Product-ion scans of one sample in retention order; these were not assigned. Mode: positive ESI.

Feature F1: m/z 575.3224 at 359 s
573.367:3 527.193:2 431.261:2 413.272:3 412.255:10 355.261:3 349.180:2 348.180:4 347.179:7 320.185:4 319.182:22 300.178:10 299.176:42 273.194:3 272.184:19 271.180:100 239.211:2 230.158:4 229.154:8 208.093:2 206.103:6 173.122:2 172.118:12 159.099:6 158.097:5 124.116:3 116.075:10 91.059:3

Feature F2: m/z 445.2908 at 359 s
443.283:75 430.302:51 411.222:100 405.199:89 353.159:59 351.092:51 344.125:59 333.160:56 285.240:84 266.071:58 244.030:52 217.128:94 209.157:68 207.086:60 205.119:61 205.076:62 204.936:60 201.125:59 199.150:83 177.052:64 163.142:67 153.096:57 151.076:51 147.114:94 138.094:55 135.116:95 124.050:68 119.090:55

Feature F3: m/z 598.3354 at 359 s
463.267:2 462.265:8 356.267:11 355.261:50 338.259:3 337.251:9 303.170:2 247.169:2 245.150:3 227.143:3 213.165:3 211.146:2 209.064:9 208.061:100 199.150:4 191.053:9 190.051:65 181.105:3 180.103:14 163.061:11 162.057:97 161.133:2 159.119:2 126.022:2

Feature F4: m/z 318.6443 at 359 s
301.045:4 300.036:15 283.031:10 282.027:100 264.017:20 256.050:32 254.035:11 247.168:6 246.006:23 239.176:5 238.036:15 228.181:5 228.054:5 227.186:4 211.154:5 210.040:12 202.018:8 201.163:4 180.100:5 173.134:6 171.119:6 169.104:4 165.091:11 159.118:8 147.116:5 145.104:5 133.103:6 105.076:6

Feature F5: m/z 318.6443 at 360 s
300.037:14 283.034:14 282.028:100 264.018:24 256.049:32 255.211:5 254.202:10 254.034:11 247.011:6 246.005:22 245.155:7 238.041:13 228.055:8 227.178:11 220.027:7 210.043:14 209.130:5 199.144:7 197.142:5 173.133:8 165.091:22 133.104:9 119.088:5 117.068:5 107.090:6 105.074:5 95.091:6 91.060:5

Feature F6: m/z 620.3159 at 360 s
620.318:45 558.018:3 540.002:4 520.279:3 502.259:3 484.247:4 477.988:3 437.197:2 431.270:3 414.268:4 413.264:20 355.262:3 232.045:2 231.047:8 230.042:100 209.065:2 208.059:4 162.055:2 148.006:3

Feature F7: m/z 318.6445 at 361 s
301.217:6 300.039:15 283.036:13 282.025:100 273.188:13 265.025:8 264.021:16 257.060:10 256.050:24 254.038:7 247.172:9 246.007:31 238.037:13 228.056:15 227.182:9 222.012:10 213.152:8 210.041:10 202.016:9 199.151:8 192.032:8 191.043:6 187.152:8 145.108:10 121.104:7 119.091:11 107.089:13 105.073:10

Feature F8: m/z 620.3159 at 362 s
620.318:50 558.017:4 540.003:7 521.274:3 520.272:5 502.258:3 485.252:2 484.244:3 477.990:2 455.988:2 437.191:4 431.274:3 414.270:6 413.265:27 395.256:3 355.266:4 231.047:14 230.042:100 213.968:2 202.084:3 162.060:2 148.006:6

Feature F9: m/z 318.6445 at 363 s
300.039:15 284.030:4 283.030:12 282.028:100 264.018:21 256.048:35 254.032:10 246.008:18 239.181:7 238.037:15 228.054:9 227.179:4 220.028:7 213.165:9 211.148:4 210.043:7 202.015:8 199.152:6 192.035:4 185.133:5 183.115:4 161.133:4 159.120:7 147.121:6 145.104:9 135.121:6 133.103:5 107.090:9

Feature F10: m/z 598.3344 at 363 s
463.269:2 462.264:3 357.264:2 356.264:11 355.262:48 337.250:5 319.238:4 247.171:2 245.153:4 227.181:2 227.145:2 213.166:2 209.063:8 208.061:89 199.149:4 191.054:6 190.051:56 180.102:7 163.060:9 162.057:100 159.116:3 146.062:2

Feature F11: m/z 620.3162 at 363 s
620.318:43 540.005:3 453.054:2 431.276:4 414.268:7 413.264:23 356.264:3 355.263:5 282.029:2 231.045:10 230.043:100 208.061:5 190.051:2 162.057:4

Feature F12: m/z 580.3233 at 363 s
540.221:3 463.228:3 437.191:3 357.269:3 356.258:6 355.262:34 335.218:3 253.200:3 227.180:3 215.180:4 209.064:3 208.060:24 200.151:3 195.132:3 193.069:5 192.067:48 191.147:3 190.051:13 188.069:5 185.138:3 175.058:3 174.056:31 163.057:4 162.056:24 159.116:3 147.067:5 146.063:100 127.098:3

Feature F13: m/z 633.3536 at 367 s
633.356:100 615.324:9 537.238:10 536.222:24 515.300:7 504.310:7 502.263:8 403.211:10 375.224:7 374.214:16 371.729:7 357.280:8 327.186:11 262.134:12 261.133:14 239.098:7 229.151:7 227.156:21 213.162:7 197.139:10 181.089:7 171.078:7 169.103:7 144.102:22 132.018:9 131.090:18 130.052:8 85.030:9

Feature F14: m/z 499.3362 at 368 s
499.337:100 497.355:23 497.282:10 481.342:5 461.260:4 399.257:13 377.202:6 353.199:4 335.201:4 307.146:6 296.163:4 293.206:4 291.096:4 280.300:4 271.117:4 254.165:3 245.981:4 223.165:4 221.065:4 184.071:4 177.056:6 169.102:4 159.116:5 157.098:3 109.114:4 105.067:4 99.050:4 81.076:5

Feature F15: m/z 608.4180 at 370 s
608.416:7 467.268:6 450.258:2 449.257:11 431.240:3 412.274:4 403.267:2 375.287:2 359.286:4 358.281:29 357.278:100 339.267:5

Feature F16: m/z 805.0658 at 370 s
609.924:4 609.424:12 608.921:29 608.419:31 434.294:3 433.291:16 416.284:18 415.280:100 411.329:3 410.325:8 375.289:4 358.281:4 357.278:14

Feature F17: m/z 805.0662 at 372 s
785.594:2 609.924:3 609.422:10 608.921:25 608.420:29 434.295:3 433.291:17 416.283:18 415.280:100 411.328:3 410.325:10 375.288:5 358.281:4 357.277:15

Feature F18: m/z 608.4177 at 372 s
608.418:6 599.413:2 467.266:6 450.259:3 449.256:8 431.242:3 412.276:3 359.283:3 358.280:23 357.277:100 339.267:4 243.210:3

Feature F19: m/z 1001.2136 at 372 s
823.539:3 806.567:2 806.081:2 805.572:7 805.069:15 804.569:15 785.600:2 610.924:3 610.423:4 609.925:12 609.423:38 608.922:78 608.420:100 357.278:5

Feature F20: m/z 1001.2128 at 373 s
824.541:3 823.544:4 806.073:2 805.567:5 805.073:11 804.567:9 610.917:2 610.426:6 609.924:7 609.424:33 608.922:81 608.419:100 375.292:3 357.277:4

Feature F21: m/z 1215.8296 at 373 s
827.532:2 826.547:3 825.545:15 824.543:49 823.538:100 432.256:4 431.255:14

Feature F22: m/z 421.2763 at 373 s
413.197:6 412.208:31 411.202:41 360.298:7 358.280:27 358.244:7 357.276:100 323.679:6 315.226:9 289.141:7 248.173:7 243.175:10 229.210:8 221.158:7 218.200:6 215.180:9 205.157:7 201.126:6 178.166:6 175.152:15 175.112:18 164.152:8 161.136:7 149.134:9 149.098:30 147.118:17 119.090:14 95.090:9

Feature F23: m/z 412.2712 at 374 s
359.279:4 358.280:31 357.278:100 355.261:4 340.267:3 339.267:9 321.257:5 275.199:6 263.199:3 262.189:3 261.183:6 249.186:4 247.170:7 243.213:3 229.193:6 221.152:4 215.182:9 207.137:4 201.168:4 195.139:7 189.166:4 181.124:3 175.149:5 163.152:4 161.134:5 149.135:5 147.118:5 135.119:7

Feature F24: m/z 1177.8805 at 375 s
788.600:2 787.596:10 786.594:39 785.591:75 784.577:3 783.573:5 768.580:4 767.580:8 394.263:2 393.295:7 393.258:11 377.296:2 376.291:13 375.286:46 373.274:3 359.283:4 358.280:25 357.277:100 339.266:3

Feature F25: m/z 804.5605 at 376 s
609.424:3 608.919:7 608.421:6 434.294:3 433.290:17 416.283:17 415.280:100 414.266:19 413.264:74 410.322:6 408.308:4 375.287:4 358.282:5 357.278:14

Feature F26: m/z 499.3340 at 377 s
499.334:100 497.321:32 497.288:22 480.313:8 433.277:9 431.246:10 427.324:8 414.243:6 407.272:14 381.276:6 367.224:7 335.184:7 334.239:8 333.234:17 314.144:7 306.282:13 247.106:6 243.170:6 211.100:6 189.126:8 187.043:9 173.135:7 161.134:6 126.027:9 107.046:6 97.067:9 86.033:7 81.077:11

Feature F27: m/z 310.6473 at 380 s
284.048:12 267.034:14 266.034:100 261.191:6 261.056:6 248.024:12 245.150:7 240.055:27 239.178:7 239.040:6 238.040:22 231.014:6 230.012:24 222.045:11 220.028:9 204.028:6 202.018:5 186.004:6 184.009:7 175.151:5 173.133:8 161.132:11 147.119:8 145.104:8 131.091:6 130.069:6 107.090:11 105.073:8

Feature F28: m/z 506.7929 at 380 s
505.282:9 490.334:10 467.262:10 449.255:9 433.292:10 416.284:20 415.279:84 358.281:24 357.276:100 356.269:15 355.260:74 339.273:9 337.230:9 322.067:9 289.219:9 284.045:17 266.028:37 264.267:9 249.027:9 248.023:13 213.163:12 195.140:9 192.061:17 184.070:11 176.151:11 174.058:9 153.096:15 105.076:18

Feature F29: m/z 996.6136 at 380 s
994.494:2 623.345:3 620.297:3 606.334:5 605.328:35 604.322:100 604.195:3 602.379:6 602.329:2 601.367:15 583.346:3 415.264:2 357.287:4 355.256:3 193.069:4 192.069:14

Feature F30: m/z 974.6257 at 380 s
605.320:6 604.325:22 583.355:4 582.338:8 580.382:7 579.371:8 579.275:2 565.357:3 564.327:7 562.370:4 561.365:12 547.332:2 546.331:2 544.363:10 543.361:8 357.265:2 356.261:8 355.265:20 208.061:2 205.097:3 194.073:3 193.070:6 192.066:100 174.052:5 146.064:4

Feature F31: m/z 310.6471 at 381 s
293.212:7 284.046:16 273.190:5 267.033:15 266.032:100 254.203:5 248.025:25 247.165:5 240.055:43 238.037:46 230.012:18 227.179:16 222.046:8 220.029:17 213.163:8 202.018:10 201.163:7 199.146:10 197.136:5 195.142:5 186.022:10 185.131:10 184.008:12 175.113:7 157.100:7 135.117:9 119.091:9 93.074:8

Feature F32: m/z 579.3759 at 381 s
543.358:4 356.268:4 355.262:61 340.267:5 339.266:4 337.253:5 322.256:3 321.258:3 245.152:6 227.181:4 213.164:7 211.148:4 209.134:3 206.101:3 205.098:10 199.148:5 193.072:4 192.067:90 188.072:20 184.074:5 175.060:4 174.056:45 173.133:3 159.117:3 159.092:4 149.133:3 147.065:3 146.062:100

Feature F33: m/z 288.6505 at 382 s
282.030:7 274.010:23 270.965:11 258.006:9 256.004:37 240.951:7 240.098:22 237.993:24 226.941:10 214.943:14 188.925:13 185.083:12 184.075:100 179.018:7 170.920:7 165.988:7 163.019:7 157.015:9 143.007:7 131.002:9 125.004:27 118.980:8 116.990:10 105.073:8 104.114:34 94.077:7 93.072:12 86.099:7

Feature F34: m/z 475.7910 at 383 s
475.786:25 473.332:11 473.197:33 468.267:17 467.266:70 455.181:18 450.263:26 449.257:100 447.236:16 435.243:10 432.256:26 431.242:47 413.231:20 357.278:11 355.217:13 338.212:12 337.273:55 337.205:93 306.287:13 296.060:12 289.151:35 280.147:48 241.098:14 240.100:87 184.074:97 135.120:14 104.111:77 95.080:12

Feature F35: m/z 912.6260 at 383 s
543.323:9 542.322:27 522.344:5 521.341:28 520.338:100 502.326:2 483.244:5 184.075:8 104.112:10

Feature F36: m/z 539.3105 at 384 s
536.258:2 507.507:2 502.325:2 484.253:7 483.247:100 439.218:2 357.278:5 337.277:6 148.083:2 146.986:4 105.113:4 104.111:54 86.100:3

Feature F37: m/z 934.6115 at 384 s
590.301:2 544.321:8 543.322:20 542.320:100 521.337:2 520.347:3 484.259:3 483.244:10 415.282:2 184.078:2 180.105:2 105.117:2 104.110:15

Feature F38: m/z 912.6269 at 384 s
543.316:3 542.319:10 523.363:2 522.345:3 521.339:25 520.337:100 520.247:3 483.248:2 437.199:3 413.305:2 185.077:2 184.075:9 104.112:12

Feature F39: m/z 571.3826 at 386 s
467.257:7 450.253:7 449.256:26 447.243:6 437.219:5 431.241:9 425.257:7 357.279:7 355.262:9 343.239:21 316.243:36 315.241:100 313.272:9 280.140:8 245.158:9 235.179:6 203.169:8 202.157:39 181.090:6 168.177:13 152.064:7 145.104:5 142.945:10 117.073:7 116.075:26 105.075:6 104.111:7 81.080:9

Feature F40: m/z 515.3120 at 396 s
513.358:3 513.315:5 496.336:3 478.317:4 467.277:4 460.242:6 459.246:100 449.253:7 357.286:2 313.268:6 240.105:3 184.077:7 146.985:11 104.111:49 86.103:3

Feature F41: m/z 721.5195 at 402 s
536.233:2 395.260:2 394.260:19 393.259:100 393.206:3 391.247:8 353.262:6 352.254:16 351.250:94 350.234:6 349.236:12

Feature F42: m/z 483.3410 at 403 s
483.345:100 481.325:8 438.258:5 437.261:13 357.244:4 340.294:6 337.203:5 333.231:6 327.905:4 313.275:10 311.006:4 308.294:8 290.132:4 237.064:5 229.147:5 215.176:7 213.165:5 185.071:5 184.077:37 177.127:8 151.116:4 151.083:4 128.026:5 125.003:16 109.109:5 104.111:18 93.073:5 86.095:9

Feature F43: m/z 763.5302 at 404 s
761.521:4 761.419:5 748.741:5 589.769:4 541.828:5 522.333:5 485.299:6 444.215:5 430.652:5 416.330:5 405.219:5 395.260:13 394.263:20 393.259:100 392.248:5 391.247:18 373.264:4 357.280:9 353.256:6 328.159:5 306.225:5 223.087:4 215.201:5 209.073:5 184.075:12 147.174:7 119.087:5 104.110:14

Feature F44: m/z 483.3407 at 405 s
483.339:100 480.357:6 480.288:3 437.257:9 353.199:4 339.276:4 333.247:9 323.177:3 314.271:4 313.271:5 245.215:3 240.112:4 232.134:3 193.115:3 184.074:42 181.029:8 175.112:4 166.067:3 126.010:4 125.003:17 119.091:7 108.090:3 107.092:4 105.117:8 104.114:15 95.086:3 84.078:3 79.062:3

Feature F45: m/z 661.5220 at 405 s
393.256:9 351.245:3 329.266:5 311.261:3 298.252:3 297.241:17 280.236:18 279.230:100 261.221:17 251.118:4 243.208:11 233.229:4 223.169:9 184.076:3 179.148:5 175.147:4 167.145:3 161.132:5 151.152:5 149.138:4 137.130:3 135.118:6 133.102:4 123.118:4 121.107:4 119.090:6 109.105:11 95.091:10

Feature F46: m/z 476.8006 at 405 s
475.231:9 467.267:21 449.260:25 433.235:9 431.244:11 425.222:8 415.280:8 413.223:9 407.201:7 357.231:9 353.195:7 339.216:8 311.212:8 306.272:8 271.199:7 251.028:12 241.201:8 240.101:29 189.127:13 184.074:100 181.027:32 165.087:8 151.074:13 135.120:8 125.004:8 104.111:82 95.091:7 86.102:8

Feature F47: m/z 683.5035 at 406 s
683.504:100 681.490:2 681.430:1 667.487:1 522.343:2 514.183:1 457.232:2 424.255:1 415.129:1 405.240:1 393.257:3 385.190:1 371.216:2 356.249:1 354.253:1 353.253:1 351.252:3 335.190:2 299.153:2 298.251:1 295.229:1 287.103:1 255.040:1 209.076:1 188.076:1 184.073:1 117.076:1 105.073:1

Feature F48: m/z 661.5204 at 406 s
659.427:4 393.253:6 329.266:5 311.262:4 298.244:4 297.242:15 281.244:5 280.228:16 279.229:100 261.220:22 243.218:7 223.171:9 209.153:6 187.150:7 184.074:4 179.145:5 173.117:5 163.150:4 151.078:4 149.102:4 147.108:4 135.122:6 123.125:4 121.105:4 109.105:8 104.108:4 103.079:4 81.076:5

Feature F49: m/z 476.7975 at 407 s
475.274:10 467.271:11 449.259:20 415.282:15 407.205:12 335.188:16 301.114:9 279.232:12 257.226:11 251.027:20 240.103:36 195.002:10 191.113:13 189.124:21 186.097:9 184.075:67 181.027:28 176.996:16 157.085:9 156.068:9 149.100:14 149.016:13 146.121:10 135.008:10 125.006:35 111.085:11 104.112:100 93.077:10

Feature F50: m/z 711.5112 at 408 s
709.454:6 708.400:6 667.706:6 592.254:5 536.229:7 521.734:5 519.208:6 508.179:5 492.300:5 433.284:7 416.287:7 415.277:26 414.265:6 413.265:7 393.261:8 353.266:8 353.196:8 342.203:5 341.198:7 321.242:7 320.232:14 319.224:100 301.208:15 265.145:5 204.086:6 184.083:5 139.113:5 103.083:5

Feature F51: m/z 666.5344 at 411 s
663.448:6 622.029:11 397.278:5 395.212:9 359.292:6 358.288:25 357.275:100 339.264:17 309.167:5 301.219:5 281.240:6 255.238:6 249.185:5 249.103:5 247.171:6 243.190:5 237.222:15 230.147:5 221.154:10 219.214:8 215.179:12 203.182:5 195.142:8 195.101:6 194.122:5 189.166:6 181.122:5 147.048:6

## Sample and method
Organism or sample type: Mus musculus
Acquired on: maXis 4G
Study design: Mice were gavaged with vehicle or bile acids (glycocholic, taurocholic, a mix of novel phenylalanocholic, leucocholic and tyrosocholic acids, and PLT). Feces, blood and gut and liver tissues were sampled to follow bile acid metabolism and distribution.
Run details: time: time point 1; extract: methanol-water (7:3); material: feces; treatment: phenylalanocholic, leucocholic and tyrosocholic acid gavage
Study: Bile acids gavage experiment
Keywords: bile acids, mice
